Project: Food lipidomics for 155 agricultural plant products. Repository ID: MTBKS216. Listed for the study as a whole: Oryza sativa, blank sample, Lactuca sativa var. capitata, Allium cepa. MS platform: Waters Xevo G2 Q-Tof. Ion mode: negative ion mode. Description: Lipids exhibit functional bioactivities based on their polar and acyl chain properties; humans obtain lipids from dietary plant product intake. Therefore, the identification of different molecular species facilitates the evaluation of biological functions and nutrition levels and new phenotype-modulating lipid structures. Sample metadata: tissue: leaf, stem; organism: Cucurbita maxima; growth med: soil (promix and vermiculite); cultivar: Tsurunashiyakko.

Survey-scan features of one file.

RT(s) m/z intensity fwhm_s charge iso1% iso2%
558 195.811 4.9e2 4 - - -
558 136.055 2.4e2 4 - - -
558 142.883 2.1e2 3 - - -
559 695.460 6.8e2 3 - - -
559 697.494 7.2e2 1 - - -
559 158.974 6.5e2 2 - - -
559 951.511 5.9e2 4 - - -
559 791.422 2.6e2 2 - - -
559 144.881 5.7e2 3 - - -
559 320.719 3.8e2 2 - - -
559 127.054 2.2e2 3 - - -
559 182.837 2.1e2 3 - - -
559 485.284 1.9e2 3 - - -
560 692.431 2.3e2 3 - - -
560 937.542 3.6e2 4 - - -
560 106.043 3.4e2 2 - - -
560 693.453 7.3e2 2 - - -
560 219.846 6.6e2 3 - - -
560 952.510 2.7e2 2 - - -
561 197.809 5.5e2 3 - - -
561 109.042 6.4e2 2 - - -
561 146.965 3.1e2 3 - - -
561 939.545 2.6e2 2 - - -
561 692.447 5.2e2 2 - - -
561 187.942 4.0e2 3 - - -
561 137.024 2.9e2 2 - - -
562 937.527 8.0e2 2 - - -
562 142.882 3.6e2 3 - - -
562 159.975 2.1e2 1 - - -
562 672.470 4.9e2 3 - - -
562 696.463 2.9e2 3 - - -
562 322.717 2.6e2 3 - - -
562 952.525 2.2e2 1 - - -
563 670.459 6.7e2 2 - - -
563 320.718 6.0e2 1 - - -
563 158.974 5.5e2 2 - - -
564 130.043 2.2e2 2 - - -
564 789.372 2.0e2 1 - - -
564 106.044 3.4e2 2 - - -
564 182.835 2.8e2 1 - - -
564 201.956 2.5e2 2 - - -
565 697.484 4.9e2 1 - - -
565 142.887 3.2e2 3 - - -
565 937.532 7.9e2 1 - - -
565 195.814 4.4e2 4 - - -
565 107.024 2.0e2 2 - - -
565 182.838 2.0e2 3 - - -
566 226.898 3.7e2 2 - - -
566 221.843 3.4e2 2 - - -
566 158.975 5.2e2 5 - - -
566 672.481 4.2e2 1 - - -
566 199.806 3.9e2 4 - - -
566 160.844 3.5e2 2 - - -
567 219.845 4.2e2 2 - - -
567 789.402 3.1e2 1 - - -
567 124.053 2.7e2 2 - - -
567 322.709 2.2e2 2 - - -
567 197.808 5.9e2 1 - - -
567 939.556 2.2e2 3 - - -
568 951.509 4.6e2 1 - - -
568 142.883 4.3e2 5 - - -
568 485.286 4.6e2 3 - - -
568 160.837 2.3e2 2 - - -
568 695.471 6.2e2 6 - - -
569 697.478 4.4e2 2 - - -
569 322.714 5.1e2 2 - - -
569 672.481 3.2e2 2 - - -
569 732.432 2.5e2 2 - - -
570 134.035 2.8e2 1 - - -
570 199.803 2.3e2 2 - - -
570 137.010 2.0e2 2 - - -
570 951.528 4.8e2 2 - - -
570 939.544 4.4e2 3 - - -
570 734.455 2.0e2 2 - - -
570 150.070 2.0e2 2 - - -
570 672.463 3.9e2 2 1 66 -
570 755.431 3.1e2 4 - - -
570 221.840 2.6e2 2 - - -
571 201.961 2.8e2 3 - - -
571 951.515 5.2e2 3 - - -
571 106.040 3.7e2 4 - - -
571 219.846 3.4e2 3 - - -
571 324.719 3.0e2 4 - - -
571 659.673 2.7e2 4 - - -
571 698.470 1.9e2 3 - - -
571 952.526 6.4e2 3 - - -
571 322.713 5.1e2 2 - - -
572 144.884 3.7e2 3 - - -
572 694.456 6.6e2 2 - - -
572 187.945 2.4e2 3 - - -
572 791.421 2.9e2 1 - - -
573 127.052 3.5e2 1 - - -
573 939.520 3.1e2 2 - - -
573 937.528 6.8e2 1 - - -
573 324.711 2.1e2 2 - - -
573 697.467 4.6e2 2 - - -
573 938.552 4.2e2 4 1 58 -
573 692.436 3.7e2 4 - - -
573 673.490 3.7e2 2 - - -
574 187.940 5.4e2 2 - - -
574 320.722 3.9e2 3 - - -
574 767.421 3.7e2 1 - - -
574 124.050 2.2e2 4 - - -
574 158.978 7.0e2 2 - - -
574 137.033 2.6e2 3 - - -
574 322.713 3.6e2 3 - - -
574 755.415 2.3e2 1 - - -
575 756.446 2.2e2 1 - - -
575 673.481 4.2e2 2 - - -
575 485.287 2.4e2 2 - - -
575 952.512 3.1e2 1 - - -
576 158.974 4.6e2 3 - - -
576 672.480 3.7e2 4 - - -
576 695.473 5.6e2 3 - - -
576 127.049 2.1e2 2 - - -
576 219.848 3.2e2 3 - - -
577 197.808 7.0e2 6 - - -
577 144.883 4.6e2 9 - - -
577 673.472 2.1e2 2 - - -
577 322.723 3.8e2 2 - - -
577 320.718 4.4e2 2 - - -
577 756.453 2.0e2 2 - - -
577 697.485 4.8e2 3 - - -
577 100.938 4.1e2 1 - - -
577 115.003 2.0e2 1 - - -
578 138.032 3.8e2 2 - - -
578 142.883 3.8e2 5 - - -
578 754.425 2.8e2 2 - - -
578 694.469 2.1e2 3 - - -
579 136.054 2.9e2 3 - - -
579 127.049 2.1e2 2 - - -
579 699.697 4.5e2 2 - - -
580 187.943 3.8e2 1 - - -
580 727.409 3.7e2 3 - - -
580 485.282 2.4e2 4 - - -
580 146.879 3.2e2 1 - - -
581 322.713 4.3e2 3 - - -
581 697.490 5.7e2 5 - - -
581 127.051 3.0e2 2 - - -
581 694.447 2.7e2 4 - - -
581 938.541 5.6e2 2 - - -
581 699.708 4.1e2 2 - - -
581 672.469 3.6e2 2 - - -
581 199.804 6.0e2 2 - - -
581 939.521 3.1e2 2 - - -
582 106.042 2.0e2 3 - - -
582 485.291 2.7e2 3 - - -
582 123.056 2.6e2 4 - - -
582 673.697 7.2e2 2 - - -
582 144.880 5.9e2 5 - - -
582 697.472 5.1e2 2 - - -
582 692.440 3.8e2 3 - - -
582 221.843 3.1e2 2 - - -
582 139.009 2.0e2 2 - - -
583 696.465 2.5e2 2 - - -
583 1004.851 4.2e2 4 - - -
583 134.035 2.4e2 2 - - -
583 674.694 5.6e2 3 - - -
583 127.050 5.2e2 2 - - -
583 100.935 4.9e2 3 - - -
584 199.804 4.6e2 2 - - -
584 727.428 2.3e2 2 - - -
584 130.038 3.1e2 2 - - -
584 219.846 3.6e2 2 - - -
584 124.051 2.6e2 5 - - -
584 732.457 2.3e2 5 - - -
584 698.495 2.2e2 4 - - -
584 789.407 2.2e2 2 - - -
584 107.026 2.1e2 4 - - -
585 693.459 5.1e2 1 - - -
585 938.536 3.4e2 2 1 33 -
585 187.942 2.6e2 2 - - -
585 142.885 2.4e2 2 - - -
586 674.682 6.7e2 2 - - -
586 695.457 6.0e2 2 - - -
586 767.421 2.3e2 2 - - -
586 197.809 5.0e2 5 - - -
586 324.715 3.3e2 2 - - -
586 123.055 2.8e2 2 - - -
586 199.810 2.1e2 1 - - -
587 737.440 3.4e2 3 - - -
587 195.810 4.8e2 3 - - -
587 136.051 4.3e2 2 - - -
587 142.884 2.9e2 1 - - -
587 938.564 2.9e2 4 - - -
588 756.437 1.9e2 2 - - -
588 767.410 2.7e2 2 - - -
588 137.010 2.1e2 3 - - -
588 734.462 3.3e2 2 - - -
588 1002.865 2.6e2 2 - - -
588 134.036 2.3e2 1 - - -
589 320.715 4.6e2 3 - - -
589 324.717 2.2e2 2 - - -
590 695.470 6.7e2 5 - - -
590 937.542 3.8e2 2 - - -
590 485.279 3.2e2 3 - - -
590 157.928 2.5e2 2 - - -
590 187.942 2.2e2 3 - - -
590 672.476 3.3e2 3 1 67 -
590 221.845 2.3e2 1 - - -
